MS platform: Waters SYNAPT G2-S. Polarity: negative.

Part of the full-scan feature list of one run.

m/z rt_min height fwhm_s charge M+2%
593.189 3.62 3.8e3 4 - -
273.170 3.62 1.7e3 5 - -
413.146 3.62 1.5e3 4 - -
489.069 3.62 1.3e3 5 - -
371.171 3.62 1.1e3 5 - -
285.171 3.62 1.0e3 5 - -
691.158 3.62 7.9e2 4 - -
252.034 3.62 6.5e2 18 - -
461.107 3.62 5.2e2 4 - -
135.008 3.62 5.1e2 9 - -
404.174 3.62 3.8e2 9 - -
259.028 3.62 3.7e2 20 - -
439.162 3.62 3.5e2 8 - -
565.121 3.62 3.4e2 22 - -
149.060 3.62 3.0e2 6 - -
306.138 3.63 4.4e3 4 1 -
383.171 3.63 2.8e3 6 - -
218.085 3.63 1.4e3 4 - -
359.135 3.63 1.4e3 4 1 -
399.127 3.63 1.2e3 7 - -
193.035 3.63 1.1e3 6 - -
497.095 3.63 1.1e3 6 - -
475.114 3.63 7.1e2 7 - -
461.072 3.63 6.2e2 4 - -
426.085 3.63 4.8e2 4 - -
359.171 3.63 3.7e2 5 - -
401.089 3.63 2.9e2 5 - -
324.157 3.65 4.4e3 5 - -
210.077 3.65 3.4e3 4 - -
304.048 3.65 1.1e3 7 - -
349.166 3.65 4.6e2 13 - -
415.199 3.65 4.6e2 7 - -
252.084 3.65 4.2e2 9 - -
513.065 3.65 4.1e2 7 - -
134.894 3.65 3.3e2 24 - -
162.023 3.65 3.2e2 12 - -
343.139 3.65 3.1e2 7 - -
695.179 3.65 3.0e2 28 - -
348.149 3.67 2.0e3 8 1 -
361.150 3.67 1.6e3 5 - -
194.927 3.67 7.3e2 16 - -
366.020 3.67 5.2e2 7 - -
252.087 3.67 4.9e2 11 - -
172.076 3.67 3.7e2 8 - -
271.050 3.67 3.6e2 10 - -
477.180 3.67 3.2e2 7 - -
194.082 3.67 3.0e2 24 - -
171.139 3.67 3.0e2 6 - -
417.172 3.67 2.8e2 8 - -
273.077 3.70 3.7e3 5 - -
445.079 3.70 3.2e3 6 1 -
240.125 3.70 2.5e3 5 - -
569.061 3.70 1.7e3 7 - -
284.112 3.70 1.6e3 5 - -
198.113 3.70 1.4e3 5 - -
345.155 3.70 9.0e2 9 - -
471.091 3.70 7.0e2 5 - -
461.204 3.70 5.5e2 5 - -
565.029 3.70 5.1e2 6 - -
218.905 3.70 3.4e2 20 - -
273.041 3.71 4.3e3 5 - -
537.069 3.71 1.9e3 3 - -
435.224 3.71 1.8e3 5 - -
175.098 3.71 1.8e3 3 - -
297.171 3.71 4.9e2 5 - -
281.140 3.71 3.2e2 10 - -
399.167 3.73 1.3e3 6 1 -
267.124 3.73 9.6e2 5 - -
515.121 3.73 3.5e2 4 - -
197.118 3.73 2.9e2 6 - -
665.285 3.75 1.6e3 4 1 -
437.949 3.75 9.7e2 7 - -
577.121 3.75 8.0e2 30 1 -
385.986 3.75 5.5e2 3 - -
283.119 3.75 3.5e2 8 - -
160.040 3.75 3.0e2 11 - -
336.149 3.76 2.8e3 10 1 -
344.117 3.76 1.7e3 10 1 -
240.981 3.76 1.2e3 38 - -
319.140 3.76 1.2e3 6 - -
380.930 3.76 8.3e2 5 - -
552.213 3.76 7.8e2 5 - -
443.191 3.76 5.7e2 6 - -
311.148 3.76 5.6e2 6 - -
459.934 3.76 4.6e2 5 - -
331.140 3.76 4.6e2 4 - -
260.873 3.76 4.3e2 7 - -
445.108 3.76 4.3e2 5 - -
213.113 3.76 3.5e2 12 - -
404.195 3.76 3.5e2 17 - -
203.083 3.76 3.4e2 23 - -
174.938 3.76 3.4e2 4 - -
266.106 3.76 3.3e2 11 - -
117.070 3.78 4.8e3 4 - -
355.104 3.78 2.9e3 4 - -
551.073 3.78 2.6e3 4 - -
303.992 3.78 2.2e3 6 1 -
658.180 3.78 2.1e3 4 1 -
462.054 3.78 1.9e3 4 - -
668.136 3.78 1.6e3 4 - -
409.141 3.78 1.4e3 4 - -
361.150 3.78 1.1e3 4 - -
463.060 3.78 1.1e3 4 - -
405.178 3.78 9.9e2 4 - -
253.017 3.78 9.6e2 20 - -
346.132 3.78 8.3e2 12 - -
339.990 3.78 7.9e2 6 - -
131.050 3.78 7.9e2 4 - -
879.221 3.78 7.8e2 4 - -
464.067 3.78 7.6e2 4 - -
395.138 3.78 7.4e2 5 - -
354.946 3.78 6.3e2 6 - -
161.024 3.78 5.7e2 8 - -
636.185 3.78 5.6e2 5 - -
499.219 3.78 5.2e2 4 - -
189.003 3.78 4.9e2 13 - -
385.150 3.78 4.2e2 6 - -
529.070 3.78 3.4e2 7 - -
282.134 3.78 3.1e2 16 - -
443.967 3.78 2.9e2 4 - -
323.060 3.78 2.8e2 14 - -
271.062 3.80 2.6e3 5 - -
307.134 3.80 2.6e3 10 1 -
567.043 3.80 2.1e3 6 - -
477.142 3.80 1.8e3 7 - -
674.153 3.80 1.5e3 3 - -
285.170 3.80 7.2e2 5 - -
469.076 3.80 6.5e2 7 - -
363.076 3.80 5.2e2 16 - -
583.010 3.80 4.8e2 4 - -
286.989 3.80 4.7e2 4 - -
259.998 3.80 4.4e2 9 - -
308.135 3.80 4.0e2 10 - -
558.136 3.80 3.7e2 24 - -
441.176 3.80 3.4e2 15 - -
301.002 3.80 2.9e2 27 - -
547.147 3.82 1.6e3 4 1 -
272.054 3.82 1.3e3 9 - -
253.119 3.82 1.0e3 4 - -
381.159 3.82 5.7e2 6 - -
444.193 3.82 3.5e2 16 - -
322.015 3.82 3.3e2 13 - -
199.098 3.82 3.1e2 6 - -
489.140 3.82 2.9e2 6 - -
269.140 3.83 2.2e3 5 - -
273.171 3.83 9.5e2 10 - -
425.145 3.83 8.5e2 7 - -
644.175 3.83 8.1e2 7 - -
240.125 3.83 4.3e2 6 - -
270.136 3.83 4.2e2 5 - -
403.165 3.83 4.0e2 5 - -
133.029 3.83 3.8e2 11 - -
559.049 3.83 3.3e2 7 - -
227.129 3.83 3.2e2 15 - -
463.126 3.83 3.1e2 12 - -
515.087 3.85 2.6e3 7 1 -
439.102 3.85 1.9e3 5 - -
485.108 3.85 1.4e3 4 - -
501.074 3.85 7.0e2 6 - -
336.859 3.85 6.4e2 12 - -
527.043 3.85 6.3e2 15 - -
447.156 3.85 5.5e2 5 - -
229.108 3.85 3.7e2 9 - -
232.882 3.85 3.0e2 8 - -
243.124 3.88 1.8e3 5 - -
531.082 3.88 1.5e3 5 - -
303.219 3.88 1.1e3 5 - -
527.035 3.88 4.8e2 15 - -
365.088 3.88 3.9e2 10 - -
549.254 3.88 3.8e2 7 - -
241.052 3.88 3.3e2 15 - -
450.180 3.88 2.9e2 8 - -
321.156 3.90 5.0e3 5 - -
380.175 3.90 2.9e3 12 1 -
245.140 3.90 1.8e3 7 - -
359.172 3.90 1.4e3 6 - -
447.131 3.90 1.4e3 7 - -
218.047 3.90 5.0e2 5 - -
226.030 3.90 4.3e2 11 - -
355.049 3.90 3.3e2 15 - -
401.182 3.91 3.4e3 7 1 -
387.203 3.91 3.0e3 6 - -
186.113 3.91 2.7e3 4 - -
321.011 3.91 2.1e3 22 - -
193.035 3.91 1.7e3 7 - -
526.233 3.91 9.2e2 6 - -
121.029 3.91 4.6e2 8 - -
421.162 3.91 4.3e2 40 - -
379.199 3.91 3.9e2 4 - -
323.006 3.91 2.9e2 14 - -
374.090 3.93 4.0e3 4 1 -
449.146 3.93 2.9e3 5 1 -
403.197 3.93 1.3e3 5 1 -
187.097 3.93 1.3e3 4 - -
287.150 3.93 1.2e3 7 - -
268.119 3.93 1.1e3 4 - -
399.165 3.93 1.0e3 5 - -
322.129 3.93 9.9e2 5 - -
637.142 3.93 9.5e2 25 - -
287.187 3.93 7.9e2 5 - -
354.064 3.93 6.3e2 4 - -
481.139 3.93 5.1e2 4 - -
488.023 3.93 4.5e2 5 - -
255.123 3.93 4.4e2 6 - -
447.094 3.95 2.2e3 5 - -
285.182 3.95 1.8e3 4 - -
325.093 3.95 5.5e2 4 - -
352.007 3.95 3.9e2 12 - -
517.090 3.95 3.2e2 22 - -
521.132 3.95 3.1e2 8 - -
216.909 3.96 3.1e3 102 - -
251.129 3.96 1.3e3 6 - -
172.098 3.96 3.3e2 16 - -
517.193 3.96 3.0e2 6 - -
527.081 3.96 2.9e2 4 - -
282.135 3.98 2.1e3 4 - -
603.067 3.98 1.8e3 4 1 -
285.040 3.98 1.1e3 5 - -
387.130 3.98 1.1e3 6 - -
483.056 3.98 8.5e2 5 - -
347.135 3.98 8.4e2 5 - -
329.068 3.98 7.5e2 5 - -
199.097 3.98 7.1e2 4 - -
581.021 3.98 6.8e2 5 1 -
543.048 3.98 4.1e2 21 - -
503.121 4.00 3.8e3 5 1 -
591.173 4.00 2.4e3 5 - -
418.208 4.00 2.3e3 4 - -
347.171 4.00 1.6e3 6 - -
559.041 4.00 1.5e3 5 - -
349.187 4.00 1.2e3 5 - -
457.115 4.00 1.0e3 3 - -
247.155 4.00 3.3e2 8 - -
256.155 4.02 4.3e3 6 - -
557.135 4.02 1.3e3 45 - -
270.135 4.02 1.0e3 5 - -
593.188 4.02 5.5e2 7 - -
285.171 4.02 5.1e2 5 - -
468.098 4.02 4.4e2 9 - -
273.170 4.02 4.2e2 10 - -
573.058 4.02 4.2e2 6 - -
196.886 4.02 3.5e2 12 - -
272.151 4.02 3.0e2 8 - -
361.186 4.03 1.5e3 6 - -
215.129 4.03 1.2e3 5 - -
266.140 4.03 6.7e2 6 - -
365.022 4.03 4.8e2 8 - -
419.226 4.03 3.0e2 8 - -
373.151 4.06 5.1e3 5 - -
465.199 4.06 3.1e3 5 - -
167.071 4.06 2.0e3 5 - -
276.088 4.06 1.2e3 5 - -
287.186 4.06 1.0e3 7 - -
294.139 4.06 8.0e2 12 - -
271.155 4.06 5.6e2 9 - -
240.124 4.06 5.5e2 8 - -
218.905 4.06 3.9e2 33 - -
475.161 4.06 2.9e2 9 - -
463.088 4.06 2.8e2 21 - -
169.087 4.08 3.7e3 6 - -
307.047 4.08 3.1e3 6 - -
323.012 4.08 2.9e3 6 1 -
170.082 4.08 2.8e3 3 - -
271.051 4.08 1.5e3 9 1 -
225.055 4.08 1.3e3 9 - -
329.029 4.08 1.3e3 6 - -
344.996 4.08 1.0e3 7 - -
337.977 4.08 9.3e2 7 - -
207.012 4.08 8.5e2 32 - -
319.140 4.08 7.3e2 7 - -
435.133 4.08 5.3e2 6 - -
255.161 4.08 4.9e2 7 - -
395.134 4.08 4.8e2 7 - -
447.129 4.08 4.3e2 7 - -
238.891 4.08 4.3e2 20 - -
321.156 4.10 1.5e3 7 - -
551.212 4.10 1.4e3 4 - -
143.107 4.10 9.2e2 7 - -
123.081 4.10 9.1e2 7 - -
357.075 4.10 8.0e2 5 - -
461.109 4.10 7.1e2 10 - -
442.964 4.10 6.2e2 6 - -
234.077 4.10 5.3e2 4 - -
385.149 4.10 5.2e2 3 - -
425.182 4.10 4.8e2 10 - -
287.023 4.10 4.5e2 7 - -
428.115 4.10 4.3e2 4 - -
439.091 4.10 3.8e2 7 - -
558.142 4.10 3.4e2 13 - -
203.129 4.11 3.8e3 4 1 -
242.140 4.11 3.1e3 4 1 -
195.114 4.11 2.6e3 5 - -
683.258 4.11 2.5e3 4 - -
185.118 4.11 1.6e3 14 - -
175.025 4.11 1.6e3 6 - -
113.024 4.11 1.5e3 5 - -
363.106 4.11 1.2e3 5 - -
401.182 4.11 1.2e3 5 - -
165.092 4.11 8.8e2 6 - -
417.215 4.11 8.6e2 7 - -
409.112 4.11 7.1e2 5 - -
375.167 4.11 6.2e2 10 - -
513.072 4.11 6.2e2 14 - -
338.984 4.11 5.2e2 6 - -
259.155 4.11 4.8e2 4 - -
542.034 4.11 3.3e2 21 - -
164.084 4.11 3.3e2 4 - -
323.115 4.11 3.3e2 4 - -
638.147 4.11 2.9e2 13 - -
583.137 4.13 1.3e3 5 - -
361.151 4.13 9.2e2 4 - -
347.135 4.13 8.8e2 5 - -
605.116 4.13 5.5e2 5 - -
507.149 4.13 5.3e2 4 - -
477.046 4.13 4.6e2 5 - -
323.076 4.13 4.1e2 4 - -
418.209 4.15 2.2e3 6 1 -
311.114 4.15 8.1e2 4 - -
241.050 4.15 7.5e2 29 - -
399.168 4.15 4.7e2 5 - -
241.108 4.15 4.7e2 5 - -
415.197 4.15 2.9e2 6 - -
184.098 4.16 3.2e3 4 - -
228.124 4.16 8.4e2 11 - -
449.111 4.16 7.7e2 4 - -
429.215 4.16 5.2e2 6 1 -
516.175 4.16 4.2e2 4 - -
304.047 4.16 3.7e2 4 - -
295.129 4.16 3.7e2 11 - -
281.137 4.16 3.6e2 13 - -
475.091 4.16 3.5e2 9 - -
370.985 4.16 3.2e2 27 - -
351.010 4.18 1.9e3 13 1 -
135.008 4.18 1.5e3 44 - -
196.098 4.18 8.2e2 5 - -
491.085 4.18 7.1e2 4 - -
383.171 4.18 5.6e2 6 - -
186.114 4.18 5.4e2 6 - -
403.192 4.18 3.8e2 6 - -
270.829 4.18 3.5e2 32 - -
235.943 4.18 3.2e2 10 - -
266.104 4.20 1.1e3 5 - -
519.154 4.20 7.0e2 4 - -
239.129 4.20 6.6e2 3 - -
199.098 4.20 5.9e2 6 - -
174.956 4.20 5.3e2 13 - -
281.105 4.20 3.2e2 10 - -
186.930 4.20 3.1e2 8 - -
489.141 4.22 4.2e3 5 1 -
263.129 4.22 1.6e3 5 - -
587.108 4.22 1.1e3 5 1 -
607.132 4.22 6.4e2 34 1 -
468.952 4.22 4.9e2 18 - -
345.156 4.22 3.8e2 8 - -
214.108 4.24 5.0e3 5 - -
334.059 4.24 2.4e3 5 1 8
109.029 4.24 2.3e3 45 - -
377.182 4.24 7.5e2 5 - -
477.103 4.24 6.1e2 5 - -
201.113 4.24 5.6e2 9 - -
314.058 4.24 3.9e2 8 - -
429.176 4.24 3.4e2 11 - -
361.187 4.26 3.4e3 6 - -
346.133 4.26 1.4e3 19 - -
173.081 4.26 8.2e2 5 - -
280.072 4.26 5.0e2 14 - -
129.092 4.26 4.0e2 4 - -
130.966 4.26 3.8e2 14 - -
371.171 4.28 1.2e3 4 - -
243.124 4.28 9.6e2 5 - -
428.196 4.28 7.3e2 7 - -
213.113 4.28 4.2e2 9 - -
184.098 4.30 1.5e3 5 - -
194.082 4.30 1.3e3 4 - -
391.199 4.30 8.7e2 6 - -
637.053 4.30 8.5e2 6 - -
509.096 4.30 7.6e2 7 - -
278.104 4.30 7.3e2 4 - -
487.113 4.30 7.0e2 9 - -
337.033 4.30 6.2e2 3 - -
411.127 4.30 4.2e2 8 - -
240.042 4.30 3.0e2 6 - -
155.024 4.30 2.9e2 20 - -
311.056 4.31 4.5e3 5 1 -
1035.209 4.31 3.8e3 4 1 -
268.038 4.31 2.4e3 5 - -
593.060 4.31 1.7e3 5 - -
359.172 4.31 9.3e2 6 1 -
473.109 4.31 8.3e2 4 - -
347.172 4.31 7.5e2 5 - -
463.126 4.31 6.5e2 5 - -
617.025 4.31 6.4e2 4 - -
268.155 4.31 6.3e2 6 - -
314.062 4.31 5.6e2 4 - -
335.057 4.31 5.4e2 4 - -
653.017 4.31 5.2e2 5 - -
461.074 4.31 3.6e2 4 - -
867.115 4.31 3.3e2 5 - -
353.032 4.31 3.0e2 7 - -
361.151 4.33 2.4e3 4 1 -
